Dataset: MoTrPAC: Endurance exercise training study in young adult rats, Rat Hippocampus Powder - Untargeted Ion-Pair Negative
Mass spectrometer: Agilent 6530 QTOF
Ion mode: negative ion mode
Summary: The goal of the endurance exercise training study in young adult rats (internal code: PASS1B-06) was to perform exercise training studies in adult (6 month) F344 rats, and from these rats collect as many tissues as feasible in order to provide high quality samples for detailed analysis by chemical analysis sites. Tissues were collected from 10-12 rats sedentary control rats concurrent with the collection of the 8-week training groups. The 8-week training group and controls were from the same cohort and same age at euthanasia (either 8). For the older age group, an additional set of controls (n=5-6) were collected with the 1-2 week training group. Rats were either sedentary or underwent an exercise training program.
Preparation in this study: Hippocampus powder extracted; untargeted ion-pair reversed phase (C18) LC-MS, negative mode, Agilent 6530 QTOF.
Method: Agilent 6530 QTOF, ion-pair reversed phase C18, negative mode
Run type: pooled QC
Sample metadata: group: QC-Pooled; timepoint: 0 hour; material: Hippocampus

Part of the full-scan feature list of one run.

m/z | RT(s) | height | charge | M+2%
906.012 | 880 | 4.3e3 | - | -
1075.975 | 880 | 2.9e3 | - | -
1155.192 | 880 | 2.6e3 | - | -
1160.947 | 880 | 2.5e3 | - | -
489.366 | 880 | 2.1e3 | - | -
554.454 | 880 | 1.9e3 | - | -
573.316 | 880 | 1.9e3 | - | -
992.010 | 880 | 1.6e3 | - | -
506.205 | 880 | 1.5e3 | - | -
1120.031 | 880 | 1.1e3 | - | -
557.178 | 880 | 1.1e3 | - | -
908.016 | 880 | 1.1e3 | - | -
1018.026 | 880 | 1.0e3 | - | -
734.413 | 881 | 3.2e3 | 1 | -
985.235 | 881 | 3.0e3 | 1 | -
824.553 | 881 | 2.4e3 | - | -
586.327 | 881 | 2.1e3 | - | -
353.202 | 881 | 2.0e3 | - | -
478.150 | 881 | 1.9e3 | - | -
632.282 | 881 | 1.5e3 | - | -
558.432 | 881 | 1.4e3 | - | -
1068.019 | 881 | 1.1e3 | - | -
314.168 | 881 | 1.1e3 | - | -
980.501 | 881 | 9.4e2 | - | -
475.174 | 882 | 2.1e3 | - | -
668.627 | 882 | 1.1e3 | - | -
728.269 | 883 | 2.9e3 | - | -
397.226 | 883 | 1.8e3 | - | -
882.615 | 883 | 1.4e3 | 1 | -
498.308 | 883 | 1.2e3 | - | -
1118.028 | 883 | 1.2e3 | - | -
1198.032 | 883 | 9.9e2 | - | -
1145.039 | 883 | 9.4e2 | - | -
931.463 | 884 | 4.1e3 | 1 | -
1038.425 | 884 | 3.4e3 | 1 | -
1129.153 | 884 | 3.3e3 | 1 | -
494.333 | 884 | 3.2e3 | - | -
1123.401 | 884 | 2.5e3 | - | -
871.248 | 884 | 1.4e3 | - | -
231.943 | 884 | 1.4e3 | - | -
528.474 | 884 | 1.3e3 | - | -
441.251 | 884 | 1.1e3 | - | -
633.282 | 884 | 9.0e2 | - | -
786.270 | 885 | 4.2e3 | - | -
1044.178 | 885 | 3.6e3 | 1 | -
783.295 | 885 | 3.4e3 | - | -
130.944 | 885 | 2.3e3 | - | -
880.443 | 885 | 1.7e3 | - | -
868.274 | 885 | 1.4e3 | - | -
865.298 | 885 | 1.3e3 | - | -
485.278 | 885 | 1.3e3 | - | -
1098.021 | 885 | 1.1e3 | - | -
1162.027 | 885 | 1.1e3 | - | -
529.302 | 885 | 9.7e2 | - | -
1186.029 | 885 | 9.4e2 | - | -
983.998 | 886 | 3.7e3 | - | -
845.183 | 886 | 3.5e3 | 1 | -
672.254 | 886 | 2.0e3 | - | -
1137.540 | 886 | 1.9e3 | - | -
1100.110 | 886 | 1.9e3 | - | -
902.425 | 886 | 1.5e3 | 1 | -
493.338 | 886 | 1.5e3 | - | -
542.306 | 886 | 1.2e3 | - | -
1160.531 | 886 | 1.2e3 | - | -
558.293 | 886 | 1.2e3 | - | -
1172.030 | 886 | 9.7e2 | - | -
930.160 | 887 | 2.6e3 | 1 | -
725.227 | 887 | 2.5e3 | - | -
1015.138 | 887 | 2.4e3 | - | -
822.611 | 887 | 2.3e3 | 1 | 39
637.277 | 887 | 2.0e3 | - | -
945.480 | 887 | 1.5e3 | 1 | -
1185.083 | 887 | 1.3e3 | - | -
1052.440 | 887 | 1.2e3 | - | -
541.312 | 887 | 1.1e3 | - | -
434.238 | 887 | 1.0e3 | - | -
522.303 | 888 | 3.6e3 | 1 | -
253.217 | 888 | 2.9e3 | - | -
894.461 | 888 | 2.2e3 | 1 | 35
667.625 | 888 | 1.8e3 | - | -
916.443 | 888 | 1.8e3 | - | -
810.209 | 888 | 1.6e3 | - | -
613.277 | 888 | 1.5e3 | - | -
938.423 | 888 | 1.4e3 | 1 | -
655.307 | 888 | 1.3e3 | - | -
495.334 | 888 | 1.3e3 | - | -
787.612 | 888 | 1.1e3 | - | -
728.643 | 888 | 1.0e3 | - | -
1194.031 | 888 | 9.6e2 | - | -
1023.400 | 888 | 9.5e2 | - | -
410.237 | 889 | 4.1e3 | - | -
557.428 | 889 | 3.3e3 | - | -
616.252 | 889 | 2.8e3 | - | -
850.469 | 889 | 2.6e3 | - | -
570.330 | 889 | 2.5e3 | - | -
785.499 | 889 | 1.9e3 | - | -
967.463 | 889 | 1.8e3 | - | -
554.302 | 889 | 1.7e3 | - | -
495.211 | 889 | 1.5e3 | - | -
629.248 | 889 | 1.1e3 | - | -
